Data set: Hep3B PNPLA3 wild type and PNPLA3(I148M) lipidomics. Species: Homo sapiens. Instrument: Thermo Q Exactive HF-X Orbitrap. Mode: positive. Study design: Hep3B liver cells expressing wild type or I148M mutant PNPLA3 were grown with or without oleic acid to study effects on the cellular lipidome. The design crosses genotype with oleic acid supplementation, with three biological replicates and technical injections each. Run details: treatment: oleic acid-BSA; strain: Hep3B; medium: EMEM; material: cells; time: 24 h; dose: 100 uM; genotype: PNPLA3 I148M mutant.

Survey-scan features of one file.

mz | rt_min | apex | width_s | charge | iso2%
851.9576 | 19.42 | 6.2e5 | 7 | - | -
1797.4899 | 19.43 | 3.1e6 | 5 | 1 | -
921.8593 | 19.43 | 2.9e6 | 5 | - | -
649.5187 | 19.43 | 2.8e6 | 7 | 1 | -
1721.4585 | 19.43 | 2.7e6 | 7 | 1 | 65
1747.4738 | 19.43 | 2.6e6 | 7 | 1 | -
912.7685 | 19.43 | 1.5e6 | 6 | - | -
230.1948 | 19.43 | 1.5e6 | 5 | - | -
230.1880 | 19.43 | 1.4e6 | 7 | - | -
1828.4585 | 19.43 | 1.4e6 | 4 | 1 | -
961.7987 | 19.43 | 1.2e6 | 18 | - | -
747.6625 | 19.43 | 1.2e6 | 13 | - | -
701.5827 | 19.43 | 9.8e5 | 5 | - | -
230.4390 | 19.43 | 9.4e5 | 8 | - | -
230.4449 | 19.43 | 8.4e5 | 4 | - | -
818.6758 | 19.43 | 7.9e5 | 7 | - | -
976.7930 | 19.45 | 6.2e6 | 6 | 1 | -
1823.5067 | 19.45 | 5.6e6 | 4 | 1 | 90
912.6600 | 19.45 | 4.3e6 | 7 | - | -
928.9831 | 19.45 | 4.1e6 | 4 | - | -
903.7420 | 19.45 | 3.2e6 | 6 | 1 | -
621.4875 | 19.45 | 2.7e6 | 6 | 1 | -
913.6495 | 19.45 | 2.6e6 | 5 | - | -
921.6854 | 19.45 | 2.5e6 | 4 | - | -
930.0054 | 19.45 | 2.5e6 | 5 | - | -
962.8138 | 19.45 | 2.3e6 | 8 | 1 | -
623.5015 | 19.45 | 1.6e6 | 6 | - | -
878.7294 | 19.45 | 1.3e6 | 9 | - | -
778.7641 | 19.45 | 1.2e6 | 5 | 1 | -
1735.4752 | 19.45 | 9.7e5 | 4 | 1 | 95
302.7907 | 19.45 | 9.1e5 | 11 | - | -
984.8765 | 19.46 | 7.4e6 | 126 | - | -
214.3719 | 19.46 | 2.3e6 | 11 | - | -
246.2425 | 19.46 | 9.3e5 | 14 | - | -
1850.5218 | 19.46 | 8.5e5 | 5 | - | -
790.5889 | 19.46 | 7.8e5 | 19 | - | -
1022.8157 | 19.48 | 4.3e6 | 4 | 1 | 35
797.7416 | 19.48 | 2.3e6 | 4 | - | -
561.4872 | 19.48 | 1.7e6 | 8 | - | -
628.4989 | 19.48 | 1.1e6 | 16 | - | -
338.3412 | 19.48 | 9.1e5 | 23 | - | -
995.8480 | 19.48 | 8.7e5 | 21 | 1 | -
967.7131 | 19.49 | 3.0e6 | 6 | 1 | -
746.6584 | 19.49 | 2.9e6 | 181 | - | -
1565.4127 | 19.49 | 2.7e6 | 5 | 1 | 49
969.8356 | 19.49 | 2.4e6 | 18 | - | -
1485.0498 | 19.49 | 9.0e5 | 6 | - | -
996.8004 | 19.51 | 8.5e6 | 5 | 1 | -
951.7404 | 19.51 | 6.5e6 | 6 | 1 | 34
369.3512 | 19.51 | 2.8e6 | 9 | 1 | -
1002.8099 | 19.51 | 1.4e6 | 5 | 1 | -
887.7078 | 19.51 | 1.4e6 | 5 | 1 | -
1548.3866 | 19.51 | 1.3e6 | 4 | 1 | 48
419.3150 | 19.51 | 1.2e6 | 26 | - | -
816.7050 | 19.51 | 8.4e5 | 5 | - | -
468.3890 | 19.51 | 7.8e5 | 8 | - | -
888.7632 | 19.52 | 2.3e6 | 8 | 1 | -
516.5138 | 19.52 | 1.4e6 | 4 | - | -
853.6665 | 19.52 | 1.1e6 | 8 | - | -
1425.9747 | 19.52 | 8.2e5 | 7 | - | -
708.6074 | 19.52 | 7.2e5 | 5 | - | -
879.6844 | 19.52 | 6.1e5 | 5 | - | -
856.7388 | 19.54 | 6.4e6 | 5 | 1 | -
837.6927 | 19.54 | 3.5e6 | 8 | 1 | -
977.7552 | 19.54 | 2.6e6 | 6 | 1 | 31
968.9136 | 19.54 | 2.4e6 | 4 | 1 | -
1395.0056 | 19.54 | 2.2e6 | 9 | 1 | 34
863.7094 | 19.54 | 2.0e6 | 6 | 1 | -
951.8833 | 19.54 | 1.9e6 | 5 | 1 | -
1404.9965 | 19.54 | 1.4e6 | 10 | - | -
862.7478 | 19.54 | 1.3e6 | 8 | - | -
913.7259 | 19.54 | 1.2e6 | 10 | - | -
383.3304 | 19.54 | 1.2e6 | 5 | - | -
563.5025 | 19.54 | 1.1e6 | 12 | - | -
883.8110 | 19.54 | 1.0e6 | 8 | - | -
290.2686 | 19.54 | 9.2e5 | 12 | - | -
533.4560 | 19.54 | 9.1e5 | 8 | - | -
1028.9166 | 19.54 | 7.3e5 | 5 | - | -
587.5029 | 19.54 | 6.0e5 | 4 | - | -
970.7853 | 19.55 | 6.3e6 | 5 | 1 | -
1430.0090 | 19.55 | 3.6e6 | 10 | 1 | 43
993.7287 | 19.55 | 8.9e5 | 5 | - | -
1000.8955 | 19.55 | 8.3e5 | 6 | - | -
1025.8305 | 19.55 | 7.6e5 | 10 | - | -
970.8390 | 19.57 | 1.7e6 | 19 | - | -
1451.9886 | 19.57 | 1.5e6 | 8 | 1 | -
984.8026 | 19.57 | 1.2e6 | 5 | - | -
955.7573 | 19.57 | 9.6e5 | 4 | - | -
1011.8201 | 19.57 | 8.4e5 | 5 | - | -
723.5096 | 19.57 | 6.5e5 | 6 | - | -
682.6533 | 19.58 | 7.1e6 | 251 | - | -
891.6837 | 19.58 | 6.9e6 | 7 | 1 | 27
951.8040 | 19.58 | 6.3e6 | 5 | - | -
699.6031 | 19.58 | 3.4e6 | 89 | - | -
1268.1620 | 19.58 | 1.6e6 | 5 | - | -
600.4671 | 19.58 | 1.3e6 | 17 | - | -
968.8794 | 19.58 | 1.3e6 | 5 | - | -
1250.1363 | 19.58 | 1.1e6 | 4 | 1 | -
452.3939 | 19.58 | 1.0e6 | 9 | - | -
602.5218 | 19.58 | 8.2e5 | 9 | - | -
637.6232 | 19.58 | 8.2e5 | 10 | - | -
1685.4602 | 19.58 | 7.0e5 | 5 | 1 | -
926.7845 | 19.60 | 4.5e6 | 5 | 1 | -
1456.0240 | 19.60 | 3.2e6 | 8 | 1 | -
571.4727 | 19.60 | 2.5e6 | 4 | 1 | -
912.7960 | 19.60 | 1.5e6 | 6 | - | -
878.3145 | 19.60 | 1.4e6 | 5 | 1 | -
384.3253 | 19.60 | 1.2e6 | 16 | - | -
1403.9937 | 19.60 | 1.2e6 | 8 | - | -
672.5248 | 19.60 | 8.8e5 | 10 | - | -
917.6981 | 19.61 | 6.4e6 | 7 | 1 | 25
952.7960 | 19.61 | 4.9e6 | 7 | 1 | 17
1749.4916 | 19.61 | 4.7e6 | 5 | 1 | -
1723.4761 | 19.61 | 3.6e6 | 5 | 1 | -
879.7424 | 19.61 | 2.2e6 | 7 | - | -
904.6655 | 19.61 | 2.2e6 | 5 | - | -
888.9743 | 19.61 | 2.0e6 | 5 | - | -
1479.0133 | 19.61 | 1.4e6 | 5 | - | -
717.6123 | 19.61 | 1.3e6 | 66 | - | -
1754.4505 | 19.61 | 1.2e6 | 6 | 1 | -
217.6847 | 19.61 | 9.0e5 | 5 | - | -
217.6900 | 19.61 | 8.6e5 | 5 | - | -
1026.8346 | 19.61 | 8.4e5 | 5 | - | -
1775.5046 | 19.63 | 4.3e6 | 4 | 1 | 81
597.4870 | 19.63 | 3.5e6 | 6 | 1 | -
718.6455 | 19.63 | 2.8e6 | 118 | 1 | -
625.5184 | 19.63 | 2.4e6 | 8 | - | -
880.7469 | 19.63 | 2.2e6 | 5 | - | -
1801.5210 | 19.63 | 2.1e6 | 6 | 1 | 105
1697.4592 | 19.63 | 1.2e6 | 4 | - | -
224.1880 | 19.63 | 1.0e6 | 5 | - | -
224.4393 | 19.63 | 6.6e5 | 4 | - | -
927.7404 | 19.64 | 6.6e6 | 6 | 1 | 37
978.8109 | 19.64 | 1.8e6 | 6 | 1 | -
944.7166 | 19.64 | 1.5e6 | 6 | - | -
224.1942 | 19.64 | 1.1e6 | 4 | - | -
920.8199 | 19.64 | 1.1e6 | 6 | - | -
1673.4577 | 19.65 | 5.7e6 | 6 | 1 | -
651.5336 | 19.65 | 2.3e6 | 6 | - | -
1647.4426 | 19.65 | 2.3e6 | 6 | 1 | -
905.7579 | 19.65 | 2.2e6 | 3 | - | -
1778.5167 | 19.65 | 1.8e6 | 5 | - | -
1827.5375 | 19.65 | 1.6e6 | 5 | - | -
1730.4404 | 19.65 | 1.3e6 | 6 | - | -
877.7669 | 19.67 | 4.1e6 | 8 | - | -
701.6544 | 19.67 | 9.2e5 | 4 | - | -
841.6670 | 19.68 | 5.2e6 | 8 | 1 | -
1602.3793 | 19.68 | 4.5e6 | 6 | 1 | 57
520.5083 | 19.68 | 3.3e6 | 5 | - | -
205.1860 | 19.68 | 1.9e6 | 10 | - | -
205.4316 | 19.68 | 1.7e6 | 9 | - | -
205.4364 | 19.68 | 1.5e6 | 6 | - | -
821.6680 | 19.70 | 3.4e6 | 7 | - | -
815.6516 | 19.70 | 3.1e6 | 6 | - | -
1576.3677 | 19.70 | 3.0e6 | 4 | 1 | -
205.1805 | 19.70 | 2.1e6 | 9 | - | -
821.1648 | 19.70 | 1.7e6 | 8 | - | -
882.7547 | 19.71 | 8.2e6 | 4 | 1 | -
1546.3974 | 19.71 | 7.7e6 | 4 | - | -
1545.3958 | 19.71 | 5.0e6 | 4 | - | -
1628.3941 | 19.71 | 4.8e6 | 8 | 1 | 82
1654.4158 | 19.73 | 3.4e6 | 9 | 1 | 84
851.7524 | 19.73 | 2.3e6 | 7 | - | -
773.6621 | 19.73 | 2.2e6 | 3 | - | -
888.7963 | 19.73 | 2.2e6 | 10 | - | -
211.6901 | 19.73 | 1.9e6 | 12 | - | -
684.6111 | 19.74 | 2.5e6 | 147 | - | -
813.9065 | 19.74 | 2.4e6 | 15 | - | -
827.6566 | 19.74 | 2.1e6 | 13 | - | -
211.6845 | 19.74 | 1.8e6 | 13 | - | -
847.2031 | 19.74 | 1.5e6 | 5 | - | -
902.7805 | 19.76 | 6.1e6 | 12 | 1 | -
867.6837 | 19.76 | 4.8e6 | 14 | 1 | -
839.5937 | 19.76 | 3.8e6 | 8 | - | -
854.0049 | 19.76 | 3.3e6 | 7 | - | -
840.5843 | 19.76 | 2.4e6 | 7 | - | -
829.7272 | 19.76 | 2.2e6 | 12 | - | -
211.9355 | 19.76 | 1.5e6 | 10 | - | -
211.9405 | 19.76 | 1.3e6 | 8 | - | -
384.3257 | 19.76 | 1.1e6 | 11 | - | -
1682.4360 | 19.77 | 2.4e6 | 10 | - | -
960.8018 | 19.77 | 2.2e6 | 13 | - | -
601.5184 | 19.79 | 8.5e6 | 11 | 1 | -
927.7405 | 19.79 | 6.0e6 | 5 | 1 | -
623.5026 | 19.79 | 5.0e6 | 5 | 1 | -
1802.5252 | 19.79 | 4.2e6 | 5 | - | -
943.7135 | 19.79 | 1.8e6 | 4 | - | -
901.7256 | 19.80 | 5.8e6 | 5 | - | -
902.7273 | 19.80 | 5.5e6 | 4 | - | -
1777.5198 | 19.80 | 4.8e6 | 4 | 1 | 84
214.3704 | 19.80 | 3.2e6 | 12 | - | -
1731.4539 | 19.80 | 2.3e6 | 6 | 1 | -
917.7000 | 19.80 | 1.9e6 | 5 | - | -
978.8118 | 19.80 | 1.4e6 | 4 | - | -
879.7348 | 19.82 | 3.2e6 | 11 | - | -
597.4875 | 19.82 | 2.6e6 | 4 | - | -
1267.1608 | 19.82 | 2.3e6 | 5 | 1 | -
683.6564 | 19.82 | 2.1e6 | 101 | - | -
704.6288 | 19.82 | 1.5e6 | 10 | - | -
218.1885 | 19.82 | 1.5e6 | 9 | - | -
1462.0519 | 19.82 | 1.3e6 | 6 | - | -
218.1937 | 19.82 | 1.2e6 | 9 | - | -
1680.4297 | 19.83 | 3.3e6 | 10 | 1 | -
1706.4434 | 19.83 | 2.3e6 | 11 | 1 | -
339.2893 | 19.83 | 2.0e6 | 5 | - | -
876.7668 | 19.85 | 6.0e6 | 16 | - | -
1251.1417 | 19.85 | 2.7e6 | 5 | - | -
1637.4589 | 19.85 | 1.8e6 | 13 | 1 | 87
875.7092 | 19.85 | 1.3e6 | 4 | - | -
876.7813 | 19.86 | 3.9e6 | 12 | - | -
658.5095 | 19.86 | 1.4e6 | 5 | - | -
551.5026 | 19.88 | 5.4e6 | 6 | 1 | -
724.6034 | 19.88 | 1.2e6 | 6 | - | -
914.7774 | 19.89 | 8.4e6 | 4 | 1 | -
893.6988 | 19.89 | 4.8e6 | 7 | 1 | -
1729.5122 | 19.89 | 4.5e6 | 12 | 1 | -
665.6546 | 19.89 | 4.2e6 | 256 | - | -
928.7948 | 19.89 | 3.8e6 | 9 | 1 | -
865.2823 | 19.89 | 2.6e6 | 6 | - | -
880.3538 | 19.89 | 2.6e6 | 5 | - | -
1733.4653 | 19.89 | 2.1e6 | 8 | - | -
313.3210 | 19.89 | 1.8e6 | 171 | - | -
946.8405 | 19.89 | 1.2e6 | 5 | - | -
628.4991 | 19.89 | 1.1e6 | 4 | - | -
890.7760 | 19.89 | 8.8e5 | 5 | - | -
845.7401 | 19.89 | 7.2e5 | 4 | - | -
919.7139 | 19.91 | 3.9e6 | 3 | - | -
888.7614 | 19.91 | 3.4e6 | 3 | - | -
1423.0361 | 19.91 | 3.2e6 | 8 | 1 | -
954.8111 | 19.91 | 3.2e6 | 5 | - | -
985.8820 | 19.91 | 2.6e6 | 22 | - | -
627.5342 | 19.91 | 2.3e6 | 4 | - | -
729.6566 | 19.91 | 2.2e6 | 22 | - | -
855.7424 | 19.91 | 2.1e6 | 11 | 1 | -
939.8095 | 19.91 | 2.1e6 | 8 | - | -
838.7835 | 19.91 | 1.7e6 | 5 | - | -
882.7619 | 19.91 | 1.7e6 | 6 | - | -
658.5955 | 19.91 | 1.6e6 | 68 | - | -
1471.0353 | 19.91 | 9.1e5 | 4 | - | -
1449.0503 | 19.92 | 7.7e6 | 13 | 1 | 28
599.5028 | 19.92 | 7.4e6 | 6 | 1 | -
1754.5240 | 19.92 | 5.3e6 | 6 | 1 | -
702.6503 | 19.92 | 2.2e6 | 132 | - | -
1458.0366 | 19.92 | 1.4e6 | 4 | - | -
969.7289 | 19.94 | 5.9e6 | 5 | 1 | 35
1004.8268 | 19.94 | 4.8e6 | 5 | 1 | -
665.5979 | 19.94 | 4.6e6 | 126 | - | -
556.4415 | 19.94 | 1.4e6 | 12 | - | -
940.3105 | 19.95 | 4.1e6 | 5 | - | -
957.4053 | 19.95 | 3.6e6 | 5 | - | -
932.7780 | 19.95 | 3.0e6 | 5 | - | -
1664.4779 | 19.95 | 2.7e6 | 9 | - | -
990.8426 | 19.95 | 2.5e6 | 5 | - | -
958.4211 | 19.95 | 2.4e6 | 5 | - | -
237.1958 | 19.95 | 2.1e6 | 6 | - | -
649.5182 | 19.97 | 8.5e6 | 5 | 1 | -
1765.5227 | 19.97 | 8.3e6 | 6 | 1 | 97
1792.5396 | 19.97 | 7.3e6 | 5 | 1 | -
589.5186 | 19.97 | 4.9e6 | 8 | 1 | -
1691.4962 | 19.97 | 2.9e6 | 9 | - | -
237.2024 | 19.97 | 2.0e6 | 6 | - | -
968.8834 | 19.97 | 1.8e6 | 21 | - | -
237.4466 | 19.97 | 1.6e6 | 5 | - | -
989.8298 | 19.97 | 1.6e6 | 12 | - | -
1827.5381 | 19.98 | 8.1e6 | 5 | 1 | -
1803.5369 | 19.98 | 7.9e6 | 8 | 1 | -
905.7561 | 19.98 | 4.4e6 | 5 | 1 | -
1791.5380 | 19.98 | 3.4e6 | 6 | - | -
953.8139 | 19.98 | 3.0e6 | 5 | - | -
1777.5205 | 20.00 | 5.8e6 | 8 | 1 | -
1713.4909 | 20.00 | 5.3e6 | 4 | 1 | -
943.7143 | 20.00 | 5.3e6 | 5 | 1 | -
623.5025 | 20.00 | 4.5e6 | 5 | 1 | -
1678.4928 | 20.00 | 4.5e6 | 6 | - | -
1651.4743 | 20.00 | 3.9e6 | 6 | 1 | 63
537.4871 | 20.00 | 3.6e6 | 5 | - | -
1663.4761 | 20.00 | 3.5e6 | 5 | - | -
979.8171 | 20.00 | 2.5e6 | 3 | - | -
1625.4587 | 20.00 | 2.5e6 | 5 | 1 | 99
1665.4817 | 20.00 | 2.1e6 | 10 | - | -
914.6438 | 20.00 | 1.9e6 | 5 | - | -
230.6921 | 20.00 | 1.8e6 | 5 | - | -
563.5027 | 20.01 | 7.4e6 | 7 | 1 | -
561.4873 | 20.01 | 7.0e6 | 7 | 1 | -
535.4717 | 20.01 | 6.9e6 | 8 | 1 | -
509.4561 | 20.01 | 2.4e6 | 8 | - | -
839.7094 | 20.03 | 5.9e6 | 9 | 1 | 23
551.5032 | 20.03 | 5.1e6 | 7 | 1 | -
962.8156 | 20.03 | 4.5e6 | 11 | 1 | -
901.7258 | 20.03 | 4.1e6 | 5 | 1 | -
1689.4883 | 20.03 | 4.1e6 | 10 | 1 | -
890.7816 | 20.03 | 2.8e6 | 5 | - | -
917.6989 | 20.03 | 2.0e6 | 4 | - | -
1459.0441 | 20.03 | 1.6e6 | 8 | - | -
1692.5056 | 20.03 | 1.5e6 | 7 | - | -
894.7004 | 20.03 | 1.4e6 | 5 | - | -
701.5827 | 20.03 | 1.1e6 | 8 | - | -
639.5817 | 20.03 | 9.8e5 | 6 | - | -
851.7090 | 20.04 | 3.4e6 | 6 | - | -
813.6934 | 20.04 | 3.2e6 | 8 | - | -
855.6826 | 20.04 | 1.6e6 | 8 | - | -
512.4154 | 20.04 | 1.2e6 | 15 | - | -
723.6004 | 20.06 | 2.4e6 | 10 | 1 | -
916.7938 | 20.06 | 2.3e6 | 13 | 1 | -
907.7183 | 20.06 | 1.7e6 | 4 | - | -
602.5216 | 20.06 | 1.6e6 | 4 | - | -
865.7252 | 20.07 | 5.3e6 | 9 | 1 | -
891.7402 | 20.07 | 4.0e6 | 4 | - | -
587.5027 | 20.07 | 2.6e6 | 5 | 1 | -
881.6987 | 20.07 | 1.9e6 | 6 | - | -
719.6481 | 20.07 | 1.7e6 | 23 | - | -
1474.0563 | 20.07 | 1.5e6 | 7 | - | -
600.4674 | 20.07 | 1.2e6 | 8 | - | -
419.3149 | 20.07 | 9.7e5 | 7 | - | -
704.6283 | 20.07 | 8.5e5 | 7 | - | -
1794.5574 | 20.09 | 2.3e6 | 7 | 1 | -
644.4937 | 20.09 | 1.2e6 | 7 | - | -
853.7203 | 20.09 | 1.0e6 | 4 | - | -
945.7300 | 20.10 | 7.5e6 | 7 | 1 | 26
683.6077 | 20.10 | 4.7e6 | 23 | - | -
1768.5373 | 20.10 | 4.3e6 | 14 | 1 | 41
971.7455 | 20.10 | 4.0e6 | 6 | 1 | -
933.0701 | 20.10 | 3.4e6 | 5 | - | -
1006.8405 | 20.10 | 3.4e6 | 6 | 1 | -
917.6255 | 20.10 | 2.2e6 | 6 | - | -
934.0925 | 20.10 | 2.1e6 | 6 | - | -
679.5661 | 20.10 | 2.0e6 | 5 | - | -
942.3035 | 20.10 | 1.8e6 | 5 | - | -
980.8254 | 20.12 | 6.7e6 | 6 | 1 | 22
933.7886 | 20.12 | 3.2e6 | 6 | 1 | -
760.5828 | 20.12 | 1.7e6 | 21 | - | -
556.4415 | 20.12 | 1.0e6 | 5 | - | -
907.7744 | 20.13 | 5.9e6 | 6 | 1 | -
1837.5220 | 20.13 | 4.1e6 | 5 | - | -
966.8423 | 20.13 | 2.7e6 | 5 | - | -
231.1958 | 20.13 | 2.5e6 | 6 | - | -
965.8298 | 20.13 | 2.4e6 | 6 | - | -
231.2025 | 20.13 | 2.0e6 | 5 | - | -
231.4468 | 20.13 | 1.9e6 | 6 | - | -
924.2753 | 20.13 | 1.7e6 | 5 | - | -
700.6063 | 20.13 | 1.7e6 | 12 | - | -
203.6156 | 20.13 | 1.4e6 | 5 | - | -
1883.6004 | 20.15 | 3.2e6 | 5 | 1 | 106
939.8123 | 20.15 | 2.4e6 | 10 | - | -
1812.5155 | 20.15 | 1.7e6 | 5 | - | -
237.6997 | 20.15 | 1.4e6 | 5 | - | -
651.5339 | 20.16 | 5.5e6 | 6 | 1 | -
881.7562 | 20.16 | 5.0e6 | 5 | 1 | -
919.7145 | 20.16 | 4.0e6 | 9 | - | -
916.6349 | 20.16 | 3.2e6 | 7 | - | -
906.7170 | 20.16 | 2.3e6 | 5 | - | -
890.9593 | 20.16 | 2.0e6 | 5 | - | -
1027.8524 | 20.18 | 3.7e6 | 4 | - | -
224.6981 | 20.18 | 1.5e6 | 6 | - | -
1704.5106 | 20.19 | 5.1e6 | 5 | - | -
1710.5385 | 20.19 | 3.9e6 | 6 | - | -
841.5838 | 20.21 | 7.1e6 | 10 | - | -
856.0480 | 20.21 | 6.8e6 | 9 | 1 | -
842.5758 | 20.21 | 3.9e6 | 8 | - | -
214.3726 | 20.22 | 6.7e6 | 9 | - | -
857.7583 | 20.22 | 4.6e6 | 9 | - | -
218.9485 | 20.22 | 2.6e6 | 10 | - | -
212.4393 | 20.22 | 2.4e6 | 7 | - | -
849.8684 | 20.24 | 6.7e6 | 6 | - | -
218.6919 | 20.24 | 3.4e6 | 12 | - | -
218.6982 | 20.24 | 3.3e6 | 8 | - | -
212.1884 | 20.24 | 3.1e6 | 10 | - | -
212.1938 | 20.24 | 2.9e6 | 11 | - | -
874.3174 | 20.24 | 2.7e6 | 8 | - | -
218.9433 | 20.24 | 2.7e6 | 10 | - | -
212.4443 | 20.24 | 1.9e6 | 7 | - | -
867.2667 | 20.25 | 8.5e6 | 10 | - | -
882.4009 | 20.25 | 8.5e6 | 10 | - | -
868.2596 | 20.25 | 5.0e6 | 9 | - | -
883.4161 | 20.25 | 4.5e6 | 10 | - | -
829.7038 | 20.25 | 2.1e6 | 7 | - | -
339.2889 | 20.25 | 1.7e6 | 10 | - | -
936.8011 | 20.27 | 5.2e6 | 5 | - | -
1711.4799 | 20.27 | 4.4e6 | 12 | - | -
815.8983 | 20.27 | 2.7e6 | 5 | - | -
302.7922 | 20.28 | 2.5e6 | 17 | - | -
827.7098 | 20.30 | 6.2e6 | 9 | 1 | -
826.7661 | 20.30 | 4.4e6 | 6 | - | -
910.7880 | 20.30 | 3.8e6 | 9 | - | -
1686.4679 | 20.30 | 3.0e6 | 4 | - | -
1808.5742 | 20.31 | 5.7e6 | 6 | - | -
908.7586 | 20.31 | 3.9e6 | 5 | - | -
883.7747 | 20.31 | 3.8e6 | 9 | - | -
1756.5407 | 20.31 | 3.3e6 | 5 | - | -
1781.5545 | 20.33 | 3.7e6 | 6 | 1 | -
225.2017 | 20.33 | 1.9e6 | 10 | - | -
860.7677 | 20.34 | 3.7e6 | 6 | - | -
1710.4738 | 20.34 | 3.2e6 | 5 | - | -
1807.5689 | 20.34 | 3.0e6 | 7 | - | -
1738.5015 | 20.34 | 2.3e6 | 5 | - | -
895.7142 | 20.36 | 3.5e6 | 15 | 1 | -
1667.5046 | 20.36 | 2.7e6 | 10 | 1 | -
1763.5127 | 20.36 | 2.6e6 | 6 | 1 | -
1693.5206 | 20.37 | 4.3e6 | 10 | 1 | 102
666.6583 | 20.37 | 1.8e6 | 19 | - | -
